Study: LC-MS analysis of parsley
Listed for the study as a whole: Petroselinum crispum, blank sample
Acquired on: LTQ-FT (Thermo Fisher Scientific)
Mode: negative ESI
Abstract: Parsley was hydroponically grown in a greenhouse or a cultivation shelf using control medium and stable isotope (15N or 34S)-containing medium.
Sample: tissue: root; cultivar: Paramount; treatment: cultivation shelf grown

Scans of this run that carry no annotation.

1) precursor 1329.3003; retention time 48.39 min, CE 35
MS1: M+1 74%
M/Z                  RelativeIntensity
1310.070             999

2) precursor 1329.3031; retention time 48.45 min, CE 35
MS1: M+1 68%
M/Z                  RelativeIntensity
389.902              145
1026.509             664
1308.383             999
1312.655             239

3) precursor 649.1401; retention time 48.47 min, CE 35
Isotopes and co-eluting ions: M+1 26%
M/Z                  RelativeIntensity
605.249              999

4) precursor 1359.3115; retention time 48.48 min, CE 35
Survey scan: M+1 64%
M/Z                  RelativeIntensity
687.461              999
1196.128             593

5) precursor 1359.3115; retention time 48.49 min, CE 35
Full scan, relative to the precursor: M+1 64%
M/Z                  RelativeIntensity
1197.324             999
1230.719             458
1341.645             440

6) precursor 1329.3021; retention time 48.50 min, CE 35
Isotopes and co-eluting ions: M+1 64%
M/Z                  RelativeIntensity
635.317              727
988.510              201
1286.843             999

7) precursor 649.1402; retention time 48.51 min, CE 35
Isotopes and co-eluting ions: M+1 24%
M/Z                  RelativeIntensity
588.369              23
605.250              999

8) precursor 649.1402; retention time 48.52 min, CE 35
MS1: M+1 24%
M/Z                  RelativeIntensity
291.292              35
386.460              22
442.114              40
484.304              21
515.369              50
547.254              35
587.358              30
588.267              29
604.087              23
605.090              44
606.241              999
607.216              79
618.966              23
631.851              48

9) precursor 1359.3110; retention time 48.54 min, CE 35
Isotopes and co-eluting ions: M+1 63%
M/Z                  RelativeIntensity
1153.105             999
1197.378             775
1198.771             345
1239.163             587

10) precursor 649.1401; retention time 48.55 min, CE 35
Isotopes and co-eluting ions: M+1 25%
M/Z                  RelativeIntensity
605.257              999

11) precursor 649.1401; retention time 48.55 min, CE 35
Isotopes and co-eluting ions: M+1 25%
M/Z                  RelativeIntensity
240.919              117
269.302              46
300.196              115
355.428              608
363.169              68
447.138              72
518.783              124
535.315              175
566.104              999
569.229              299
573.322              70
590.304              203
604.650              144
606.449              929
607.301              33
608.040              119
631.088              180
632.389              158

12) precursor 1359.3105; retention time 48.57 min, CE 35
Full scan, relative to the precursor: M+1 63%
M/Z                  RelativeIntensity
520.588              160
1153.637             141
1298.458             430
1315.379             214
1341.740             999

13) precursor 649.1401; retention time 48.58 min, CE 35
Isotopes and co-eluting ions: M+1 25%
M/Z                  RelativeIntensity
214.940              162
240.980              488
422.862              293
430.100              154
473.393              703
474.353              113
483.343              285
502.748              235
548.957              300
567.599              341
570.366              999
575.535              219
605.206              443
606.524              588
613.302              880
622.754              268
631.357              985
632.452              276
636.337              186

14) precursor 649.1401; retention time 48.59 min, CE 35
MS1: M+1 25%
M/Z                  RelativeIntensity
223.000              73
306.106              106
315.270              202
320.991              65
336.224              57
358.835              136
373.400              65
387.064              102
402.028              49
413.261              999
426.198              106
429.384              33
437.463              47
457.247              81
470.725              57
475.152              199
487.172              97
513.448              38
518.451              310
519.511              42
530.578              94
531.472              47
563.348              217
581.014              51
588.473              132
590.161              130
597.578              239
604.407              135
605.245              35
606.792              75
607.428              657
614.480              98
615.258              42
620.272              94
632.628              240
633.450              307

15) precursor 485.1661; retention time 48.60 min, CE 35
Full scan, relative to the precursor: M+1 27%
M/Z                  RelativeIntensity
157.090              190
161.175              42
163.103              22
173.038              173
174.957              258
191.074              163
193.071              999
204.989              25
215.167              82
216.895              63
235.057              663
247.160              28
279.245              31
327.142              54
337.185              334
367.078              159
399.009              63
425.334              320
441.260              77
467.224              464
470.133              20

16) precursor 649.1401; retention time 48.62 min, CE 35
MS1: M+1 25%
M/Z                  RelativeIntensity
268.120              29
315.207              29
368.962              76
386.876              41
413.260              763
429.237              57
431.125              44
461.058              64
475.457              39
486.115              24
489.230              152
505.419              37
562.835              29
563.568              43
577.518              112
591.430              85
602.775              95
605.270              104
607.108              999
609.234              98
622.571              38
628.630              24
632.141              29
632.792              76
633.435              235
636.244              89

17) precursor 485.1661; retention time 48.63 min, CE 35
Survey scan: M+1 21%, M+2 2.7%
M/Z                  RelativeIntensity
156.983              121
163.006              33
173.086              328
175.109              233
188.832              24
191.033              85
193.006              999
201.101              21
207.239              43
215.037              75
216.991              43
235.065              470
299.171              21
317.076              21
323.291              36
337.204              320
338.172              43
339.256              28
366.719              38
379.034              33
407.443              72
413.461              26
425.286              328
441.245              88
447.422              30
449.489              23
451.287              21
467.320              330
470.249              82

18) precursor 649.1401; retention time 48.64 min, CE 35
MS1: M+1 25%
M/Z                  RelativeIntensity
193.143              122
291.091              27
306.016              130
315.008              110
325.275              226
341.185              87
350.984              68
371.360              127
391.251              70
413.165              493
446.921              45
489.450              57
501.084              22
505.240              59
515.460              186
516.274              61
518.782              185
519.384              115
520.378              88
564.484              122
570.607              22
588.317              99
589.236              76
591.192              95
596.322              73
605.186              97
607.293              999
621.342              425
631.295              118
632.289              246
633.373              567
634.000              91
636.091              132

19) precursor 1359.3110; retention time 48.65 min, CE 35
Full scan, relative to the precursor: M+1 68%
M/Z                  RelativeIntensity
636.295              903
926.207              239
1017.508             999
1077.897             504
1174.532             223
1271.941             287
1311.848             954
1316.154             676
1342.156             164

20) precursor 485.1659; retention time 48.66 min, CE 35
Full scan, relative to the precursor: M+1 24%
M/Z                  RelativeIntensity
152.993              32
156.904              120
173.149              338
174.963              532
188.898              33
191.128              104
193.086              999
200.812              22
215.038              69
217.001              22
235.164              678
281.196              51
299.340              28
303.368              22
309.146              36
317.075              23
327.323              25
337.089              399
341.180              24
344.323              33
355.254              114
367.093              95
383.038              22
387.000              22
397.214              44
425.187              576
439.384              91
441.157              74
467.342              414
470.256              51
477.682              47

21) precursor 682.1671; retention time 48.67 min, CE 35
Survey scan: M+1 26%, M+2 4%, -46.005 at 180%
M/Z                  RelativeIntensity
283.205              30
313.200              30
359.108              223
360.156              97
545.350              130
635.999              32
637.146              135
638.369              999
660.331              21
664.200              21

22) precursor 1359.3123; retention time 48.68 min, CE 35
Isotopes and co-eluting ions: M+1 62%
M/Z                  RelativeIntensity
508.036              353
575.173              419
635.341              479
636.448              897
655.284              548
751.301              485
906.328              206
996.456              344
1018.236             999
1022.136             561
1221.219             594
1342.357             456

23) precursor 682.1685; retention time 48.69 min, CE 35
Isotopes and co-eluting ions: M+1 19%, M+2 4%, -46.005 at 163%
M/Z                  RelativeIntensity
325.104              23
359.155              169
360.168              51
545.157              236
636.217              53
637.291              160
638.339              999

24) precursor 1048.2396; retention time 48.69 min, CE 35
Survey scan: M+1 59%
M/Z                  RelativeIntensity
399.118              377
730.421              222
812.282              124
828.294              620
872.115              211
886.423              154
900.501              521
901.392              322
919.569              553
986.258              955
1029.390             999
1030.424             775

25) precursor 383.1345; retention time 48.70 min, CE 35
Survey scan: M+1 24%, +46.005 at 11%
M/Z                  RelativeIntensity
164.007              251
179.019              999

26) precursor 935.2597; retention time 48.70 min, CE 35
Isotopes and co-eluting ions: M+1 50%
M/Z                  RelativeIntensity
545.216              399
563.287              24
739.224              999
793.305              50
887.196              102
917.233              67

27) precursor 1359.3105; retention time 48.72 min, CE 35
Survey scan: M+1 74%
M/Z                  RelativeIntensity
604.632              289
635.373              502
680.209              214
722.677              623
1067.123             128
1180.672             999
1289.348             505
1316.538             822

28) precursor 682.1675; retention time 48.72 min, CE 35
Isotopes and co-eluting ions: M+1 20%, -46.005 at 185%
M/Z                  RelativeIntensity
359.285              61
545.266              220
636.508              45
638.243              999

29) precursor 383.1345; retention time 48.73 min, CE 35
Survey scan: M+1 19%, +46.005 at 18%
M/Z                  RelativeIntensity
164.008              253
179.100              999

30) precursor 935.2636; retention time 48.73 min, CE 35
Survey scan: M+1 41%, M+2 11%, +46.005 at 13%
M/Z                  RelativeIntensity
545.313              392
563.338              24
739.208              999
793.219              45
887.184              127
917.124              73

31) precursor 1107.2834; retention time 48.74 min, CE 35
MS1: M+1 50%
M/Z                  RelativeIntensity
451.160              388
561.366              166
741.460              73
802.595              143
849.526              86
899.277              335
931.219              191
972.364              148
994.198              441
1077.632             440
1083.700             999
1086.896             256
1089.285             998

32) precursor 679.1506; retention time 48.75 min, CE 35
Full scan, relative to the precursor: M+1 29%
M/Z                  RelativeIntensity
635.243              999

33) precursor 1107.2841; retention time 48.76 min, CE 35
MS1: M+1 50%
M/Z                  RelativeIntensity
659.705              129
795.289              240
924.306              779
977.762              326
1071.603             138
1087.273             516
1087.885             100
1089.051             999

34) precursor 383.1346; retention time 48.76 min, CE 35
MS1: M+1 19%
M/Z                  RelativeIntensity
164.091              262
179.042              999

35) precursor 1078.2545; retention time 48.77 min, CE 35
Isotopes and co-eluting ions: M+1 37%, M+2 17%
M/Z                  RelativeIntensity
360.291              71
437.337              497
457.322              151
480.837              315
557.482              197
722.422              180
738.257              611
769.333              122
869.421              284
903.681              66
916.561              670
948.339              295
949.469              999
1009.554             279
1015.573             88
1028.684             116
1034.533             88
1045.678             650
1046.608             72

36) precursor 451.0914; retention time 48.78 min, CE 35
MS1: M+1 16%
M/Z                  RelativeIntensity
209.065              48
241.046              999

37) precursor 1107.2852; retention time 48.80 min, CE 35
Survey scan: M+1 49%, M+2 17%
M/Z                  RelativeIntensity
373.286              143
525.189              79
747.527              999
903.464              151
931.416              79
945.229              519
977.119              173
980.238              930
1073.558             505
1082.657             207
1088.816             493

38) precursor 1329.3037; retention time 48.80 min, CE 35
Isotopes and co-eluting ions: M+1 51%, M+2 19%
M/Z                  RelativeIntensity
1167.368             999

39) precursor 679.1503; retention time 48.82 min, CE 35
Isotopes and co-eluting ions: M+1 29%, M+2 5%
M/Z                  RelativeIntensity
635.242              999

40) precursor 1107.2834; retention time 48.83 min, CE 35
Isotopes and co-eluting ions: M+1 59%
M/Z                  RelativeIntensity
563.341              405
603.470              999
876.389              787
932.018              274
1046.060             949
1047.660             680
1063.344             665
